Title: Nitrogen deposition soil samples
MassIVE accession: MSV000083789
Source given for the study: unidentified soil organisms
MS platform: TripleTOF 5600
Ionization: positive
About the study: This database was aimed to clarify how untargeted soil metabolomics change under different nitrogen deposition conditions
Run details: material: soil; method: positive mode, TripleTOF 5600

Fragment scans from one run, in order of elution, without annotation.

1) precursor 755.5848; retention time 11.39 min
738.5821 999
682.6429 747
382.3688 719
646.6446 519
646.6058 468
381.3797 359
363.1803 350
381.3692 319
646.6819 312
645.6299 311
363.1645 272
682.6656 213
615.5041 203
495.4475 182
419.2329 167
410.3758 166
381.3907 160
74.0978 106
664.6453 105
442.4041 86

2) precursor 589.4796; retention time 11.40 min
589.4724 999
80.0490 36
325.3197 32
395.1869 26
307.3107 23
85.1015 16
571.5205 11
335.2572 8
305.3091 8
173.0806 6

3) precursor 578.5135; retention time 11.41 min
560.5255 999

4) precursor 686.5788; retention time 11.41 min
668.6183 999
387.3442 304
386.3431 232
385.3302 144
384.3239 122
402.3578 112
669.6331 111
404.3752 106
403.3693 102
401.3564 77
105.0714 39
385.3660 23
356.3115 21

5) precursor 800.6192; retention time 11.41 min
665.6051 999
701.6237 947
339.2895 853
603.5278 514
401.3537 512
384.3265 485
683.6114 408
665.5749 324
800.6268 232
184.0746 212
523.4802 188
723.6845 115
459.4298 92
523.4572 82
603.5613 79
683.5811 75
100.1125 68
741.6811 58
665.6439 55
353.3024 54
442.4114 30
384.3505 28

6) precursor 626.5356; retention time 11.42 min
437.3559 999
411.3466 531
608.5732 449
590.5430 221
183.1760 185
409.3161 138
409.3399 138
343.1887 126
609.4707 112
343.2004 84
109.1037 24
81.0700 20

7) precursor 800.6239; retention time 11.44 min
665.5950 999
339.2876 423
683.6125 289
603.5255 283
701.5995 277
701.6292 258
384.3315 229
401.3546 195
523.4799 150
690.5309 119
184.0749 67
723.7025 49
629.5062 34
150.0770 33
603.5757 28
100.1150 27
397.3656 27
701.5590 24
683.5690 24
647.6426 23
603.5560 22

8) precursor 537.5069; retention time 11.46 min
282.2782 999
299.3049 245
281.2942 225
281.0504 200
282.0455 150
283.0484 120
147.0646 86
519.5261 56
148.0735 52
282.0555 52
221.0807 46
73.0473 39
208.0309 35
149.0668 30
327.9541 22

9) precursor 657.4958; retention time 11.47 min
639.5806 999
358.3089 448
384.3224 276
589.4766 218
401.3511 175
640.5754 86
375.3300 81
105.0708 63
355.3071 61
375.3381 39
131.0873 25

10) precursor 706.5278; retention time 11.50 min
706.5234 999
689.3047 250
565.5178 244
152.0576 176
688.6011 144
577.5060 106
291.2401 100
670.6243 76
589.5124 53
565.4960 52
358.3096 28
73.0319 25
232.1548 22
621.5762 18
173.1328 10

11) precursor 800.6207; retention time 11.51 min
339.2917 999
665.5967 979
800.6152 978
603.5336 857
701.6140 438
184.0739 321
401.3536 230
384.3273 164
683.6262 115
621.5396 105
523.4873 71
683.5973 71
355.3153 62
384.3007 39
265.2524 29
247.2408 24
667.6015 23
353.2968 23
325.2718 22
683.5748 21
665.5291 21

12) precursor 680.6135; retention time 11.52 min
645.6277 999
663.4534 941
662.5928 843
495.2656 419
607.3877 394
663.6247 388
663.4302 315
551.3334 309
645.6076 287
645.6500 239
662.6403 218
381.3839 147
663.4771 145
662.6128 145
644.6042 143
551.3146 132
465.3742 122
663.6611 97
662.5554 97
607.3674 70
151.0645 69
100.1161 56

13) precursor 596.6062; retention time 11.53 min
578.5494 999
537.5400 310
282.2797 222
278.2845 133
560.5185 86
281.2920 79
560.5709 77
532.5387 65
550.5722 57
299.3047 54
548.5276 44
338.3486 35
277.2639 34
561.4813 26
537.4930 25

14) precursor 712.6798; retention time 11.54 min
645.6108 999
151.0638 671
677.5456 568
115.0401 467
384.3279 428
681.6935 342
414.3874 267
133.0497 252
666.6594 225
667.6711 169
677.4960 114
71.0849 74
109.0994 46

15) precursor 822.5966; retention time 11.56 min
822.5891 999
122.0956 180
701.5992 118
639.5383 117
665.6016 90
763.5150 89
617.5485 74
549.4914 74
387.3435 34
539.3173 30
804.6107 30
737.6069 29
641.5009 22
639.4948 20
804.5620 20
158.1535 19
683.5994 18
146.9795 17
566.3311 17
562.5225 17
523.5422 16
804.6441 15

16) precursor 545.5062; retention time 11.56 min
229.1989 999
435.3933 734
395.1720 700
95.0814 644
81.0696 159
69.0703 146

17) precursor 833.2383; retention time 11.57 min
833.2361 999
355.0837 326
355.0690 280
281.0531 228
816.5031 212
282.0459 125
214.2475 72
147.0665 60
356.0822 47
283.0217 42

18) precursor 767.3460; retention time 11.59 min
767.3398 999
395.1711 114
750.4811 34
707.6024 33
631.4583 27
102.1282 21
749.5059 17
103.1319 15
732.6212 14
578.5057 12
576.4896 12
750.4287 11
578.5352 11
707.6479 11
646.6619 10
507.4819 9
163.0823 9
577.5329 7
722.4037 6
709.6105 5
123.1192 5

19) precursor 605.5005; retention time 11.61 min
263.1642 999
264.1665 998
177.1283 876
588.4577 649
605.5022 607
207.1010 548
178.1334 384
163.0776 302
208.1069 282
475.2328 269
476.2394 224
334.2388 188
87.0439 153
588.3669 150
588.4798 150
352.2539 116
161.0990 104
588.5536 100
109.1067 64
283.1281 35
135.1193 24

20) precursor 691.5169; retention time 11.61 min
151.0623 999
691.5109 822
606.5471 33
110.0353 24

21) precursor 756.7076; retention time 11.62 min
639.5837 999
738.6788 839
657.5869 759
721.5762 663
693.6205 650
738.7115 638
647.6251 628
683.6329 549
738.6307 537
456.4201 475
683.6675 387
384.3217 363
756.6980 340
375.3425 335
679.6196 322
401.3473 297
665.6418 287
667.6178 255
295.2355 255
414.3680 251
473.4417 215
397.3953 197

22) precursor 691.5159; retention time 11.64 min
151.0618 999
691.5111 648

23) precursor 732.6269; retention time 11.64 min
669.6259 999
665.5964 997
384.3278 645
687.6173 626
401.3506 525
387.3510 404
701.6168 392
683.6066 373
386.3460 269
385.3323 267
402.3570 251
697.6810 211
388.3550 191
404.3755 183
691.5964 180
591.5324 166
701.6424 136
403.3513 126
697.6548 120
669.5875 118
151.0618 105
679.6056 89

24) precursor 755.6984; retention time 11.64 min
682.6459 999
737.6776 788
710.6622 562
737.7032 499
664.6594 408
646.6257 335
737.7205 322
473.4385 287
386.3421 207
382.3941 206
456.4262 169
687.6554 138
665.6083 136
646.6533 101
384.3231 52
105.0698 27

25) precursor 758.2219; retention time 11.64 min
758.2201 999
281.0520 470
503.1079 281
341.0182 260
429.0880 213
355.0693 126
221.0847 105
415.0345 98
147.0664 72
326.9679 64
207.0339 44
267.0005 30
667.6062 21
73.0493 20
295.1033 18
324.9850 17
475.0052 16
400.9858 14
299.0589 13
695.6370 12
280.1784 11
755.5870 11

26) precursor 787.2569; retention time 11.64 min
281.0547 999
341.0201 720
221.0885 614
73.0489 491
415.0439 420
102.1283 333
415.0180 252
326.9761 224
719.3468 221
299.0668 214
630.6140 207
355.0680 156
341.0371 152
147.0679 100
266.9922 67
46.0693 28

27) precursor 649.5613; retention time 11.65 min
649.5529 999
383.4003 729
608.5661 360
631.5954 138
352.2539 34

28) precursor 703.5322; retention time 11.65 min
668.6158 999
667.5999 616
686.6277 387
386.3395 321
385.3310 284
402.3556 265
403.3593 187
387.3457 181
401.3521 161
685.6223 155
384.3285 105
404.3709 102
356.3025 52
685.5903 40
640.5847 35
666.5961 33
131.0858 33
355.3095 32
105.0708 30
618.5385 27
668.6702 26
665.5806 25

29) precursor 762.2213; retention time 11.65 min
703.6299 999
762.2176 812
667.6014 315
385.3293 162
283.0494 154
343.0172 138
505.1101 121
402.3531 119
507.0989 118
684.5999 111
281.0507 105
666.5950 98
387.3517 80
386.3292 80
342.0243 73
344.0177 68
702.6049 62
401.3440 61
284.0446 59
384.3297 57
221.0816 56
403.3547 56

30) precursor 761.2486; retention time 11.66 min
666.5978 999
702.6208 524
384.3246 214
385.3296 210
684.6057 176
281.0526 174
282.0512 156
665.5945 150
402.3603 145
401.3521 142
506.1136 102
283.0481 101
701.6268 98
341.0181 66
342.0225 60
284.0535 57
430.0900 56
504.1093 54
343.0164 53
355.0708 46
505.1014 46
357.0705 45

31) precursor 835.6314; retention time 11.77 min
195.0350 999
386.3477 110
575.4877 105
575.5156 82
116.9690 81
667.5721 48
358.3054 47
358.3278 47
384.3120 37
182.0869 34
134.9788 33
152.9894 31

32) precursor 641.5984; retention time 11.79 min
358.3069 999
386.3334 987
641.5910 734
403.3645 351
105.0686 227
375.3417 214
557.2488 37
265.2462 34
294.2724 24

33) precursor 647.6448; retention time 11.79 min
647.6355 999
381.3800 196
383.3953 162
383.4135 112
100.1148 68
409.2006 58
386.3210 56
364.3442 41
364.3758 41
105.0722 40
386.3473 28
602.5184 18
366.3737 14

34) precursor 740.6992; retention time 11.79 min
645.6288 999
681.6411 968
663.5757 367
381.3854 298
663.6138 268
641.5807 152
663.6436 130
646.6421 79
641.6151 74
663.5506 71
403.3676 70
364.3551 63
723.7118 53
663.6729 40
358.3067 37
100.1127 33
386.3432 31
645.5805 30
386.3640 23

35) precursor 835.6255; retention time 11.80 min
195.0358 999
575.5015 309
835.6196 285
645.6315 192
364.3593 173
740.5830 165
645.6171 154
381.3810 148
536.4128 105
358.3241 86
575.5439 73
116.9661 33

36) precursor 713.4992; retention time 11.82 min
695.6437 999
668.6239 673
414.3719 373
466.4615 356
484.4750 261
387.3512 219
384.3243 187
386.3477 178
401.3537 160
680.5811 135
381.3705 131
385.3372 112
384.3375 91
402.3604 78
431.4002 70
403.3637 67
105.0715 56
713.4990 55
695.5827 54
680.6146 54
429.3808 54
645.6676 52

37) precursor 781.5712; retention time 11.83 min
723.6067 999
645.6266 291
682.6487 233
664.6181 221
646.6278 218
724.6018 154
682.6907 93
724.6352 77
681.6589 75
521.5208 65
579.5375 52
327.2976 39
723.6486 38
511.3235 32
579.5131 26
511.3449 24

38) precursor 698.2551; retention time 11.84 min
509.4894 999
221.0860 969
662.6066 896
509.5098 750
618.5620 727
680.6084 726
295.1162 526
207.0294 477
369.1208 374
680.6412 363
663.5767 359
619.5067 346
618.5270 346
281.0550 233
698.2504 221
386.3374 219
295.0929 215
662.6461 215
147.0662 67
85.1023 64
300.2608 48

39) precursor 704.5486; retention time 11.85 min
704.5464 999
164.0941 139
669.6201 113
668.6108 84
686.6284 37
386.3340 27
402.3587 22
687.6407 22
387.3411 21
385.3370 18
403.3647 18
388.3443 14
384.3250 14
687.6082 11
666.5966 11
702.3223 10
575.5031 10
401.3624 9
641.5945 8
404.3642 5

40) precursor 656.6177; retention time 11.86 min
656.6119 999
638.6078 693
639.5836 364
312.3246 216
620.5994 147
358.3104 144
339.3276 103
326.3368 80
384.3297 64
375.3427 56
265.2561 49
283.2662 47
621.5445 46
621.5781 46
401.3364 42
294.3130 40
344.3199 39
571.5356 28
312.3467 23
374.2325 22
95.0876 21
83.0869 21

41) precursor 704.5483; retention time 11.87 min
704.5426 999
164.0934 155
668.5991 82
669.6161 66
387.3466 35
386.3447 34
403.3582 23
385.3305 21
669.5840 19
384.3206 18
687.6366 16
575.5027 16
687.6148 15
686.6249 14
405.3773 10
402.3654 10
669.6572 9
386.3224 8
388.3533 7
687.5927 7
401.3573 6

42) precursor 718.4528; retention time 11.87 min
665.5983 999
701.6202 469
384.3266 383
401.3540 312
683.6065 220
355.3008 37
638.4952 24
506.4554 23

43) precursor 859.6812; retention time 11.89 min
647.6435 999
665.6612 878
195.0360 500
158.1528 244
723.5906 158
647.6824 150
203.0555 67
116.9670 57

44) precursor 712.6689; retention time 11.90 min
667.6140 999
386.3446 518
712.6611 506
649.6620 397
384.3345 294
401.3527 192
688.6709 156
645.6251 138
681.6443 110
667.6668 102
401.3752 99
694.6434 72
694.6091 65
466.4776 64
355.2985 56
484.4648 54
688.6492 52
414.3799 50
403.3691 45
403.3910 45
100.1203 40
695.6118 39

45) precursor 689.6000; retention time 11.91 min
640.5850 999
671.6360 767
654.6009 757

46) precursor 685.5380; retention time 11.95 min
667.6121 999
386.3410 477
384.3250 269
401.3527 217
403.3677 192
668.6156 73
105.0710 45
355.3047 26

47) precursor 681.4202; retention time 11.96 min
645.6294 999
381.3844 358
663.6422 315
681.4181 101
364.3575 95
100.1133 52

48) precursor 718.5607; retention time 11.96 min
665.5959 999
701.6183 467
384.3280 362
401.3526 330
683.6038 215
718.5571 111
381.3807 52
355.3004 40

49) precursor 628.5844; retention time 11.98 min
628.5818 999
610.5977 429
610.5670 186
610.5406 168
282.2778 152
611.4379 149
355.2887 142
467.4114 130
71.0884 64
109.0992 47
203.1317 43

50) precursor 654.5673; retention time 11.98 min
647.4518 999
437.3580 832
439.3748 782
163.0758 510
636.5953 432
133.0638 314
647.4866 290
291.1120 216
107.0510 203
145.0622 198
619.2595 189
347.1769 165
189.0880 157
183.1740 154
591.3764 154
147.1154 138
207.0942 109
145.0697 107
441.2974 106
637.5434 96
601.2320 93
121.0681 91

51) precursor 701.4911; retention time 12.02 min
665.5967 999
384.3267 501
401.3538 399
683.6083 208
355.3005 71
367.3004 31
131.0861 26
105.0708 24

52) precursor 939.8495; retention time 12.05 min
639.5804 999
939.8407 893
921.8322 179
358.3112 160
384.3268 142
401.3535 138
375.3351 126
665.5986 22

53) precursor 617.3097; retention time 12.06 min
600.4550 999
600.4290 624
517.2162 232
336.3347 187

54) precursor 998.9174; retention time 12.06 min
939.8376 999
639.5826 971
998.9135 486
961.8016 408
921.8342 331
401.3446 202
358.3096 154
375.3362 130
384.3188 93
981.8780 79
961.8638 78
939.8881 77
981.8130 70
665.6100 65
639.6270 57
640.5962 42
939.9030 34

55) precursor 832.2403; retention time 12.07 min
832.2426 999
355.0701 683
281.0527 263
221.0853 115
429.0901 101
341.0182 89
415.0375 81
503.1106 72
267.0024 62
207.0367 34
147.0667 31
400.9861 28
577.1309 27
295.1068 24
326.9721 23
489.0519 23
73.0494 19
815.2326 18

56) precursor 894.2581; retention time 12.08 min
80.0512 999
724.5916 219
355.0790 204
415.0311 193
724.6559 182
341.0164 175
207.0312 136
809.5739 116
281.0530 114
355.0639 77
147.0645 33
326.9556 24
221.0891 20

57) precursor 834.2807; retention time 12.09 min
355.0702 999
357.0675 799
356.0693 581
281.0506 438
221.0846 284
283.0492 203
282.0525 202
341.0205 162
343.0153 146
505.1051 138
431.0877 124
417.0346 110
266.9980 110
147.0652 92
222.0835 91
207.0318 89
223.0814 88
429.0896 80
430.0880 75
415.0384 69
416.0353 64
579.1107 62

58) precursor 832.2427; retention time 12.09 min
832.2393 999
355.0708 613
281.0510 250
221.0850 136
503.1054 117
341.0175 97
429.0860 90
267.0005 64
415.0375 56
147.0661 42
207.0326 38
326.9665 29
400.9856 27
295.1009 26
577.1290 25
489.0573 19
73.0487 18

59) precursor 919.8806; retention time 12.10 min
919.8737 999
619.6087 822
901.8542 100
355.3705 68
381.3836 35
620.5959 21
901.9076 17

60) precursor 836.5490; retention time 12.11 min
313.2723 999
575.5032 719
665.6193 628
665.5843 569
355.0653 490
701.6207 449
337.2699 436
401.3451 419
576.5724 407
357.0728 385
356.0715 374
539.2753 368
384.3258 321
283.0454 304
431.0927 258
432.0910 188
751.6371 186
221.0923 185
359.0598 182
358.0598 182
358.0828 171
539.3019 158

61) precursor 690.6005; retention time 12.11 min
605.5114 999
655.5846 910
690.6072 600
637.5754 384
655.5195 260
275.2454 253
89.0601 216
177.1086 135
45.0396 102
384.3365 99

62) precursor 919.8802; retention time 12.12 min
919.8759 999
619.6057 929
901.8730 107
355.3691 76
901.8382 39
381.3804 34
645.6239 28

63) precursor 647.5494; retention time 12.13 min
647.5539 999
444.4197 635
360.3268 398
402.3737 325
383.4001 125
381.3807 100
381.2900 85
630.4542 82
339.2368 57
366.3791 46
402.4074 29
257.1372 28
364.3676 27
591.4073 27
535.5014 26
445.4372 25
94.0671 20
629.5781 20
426.4074 20
233.1700 19
588.5741 19
335.1299 19
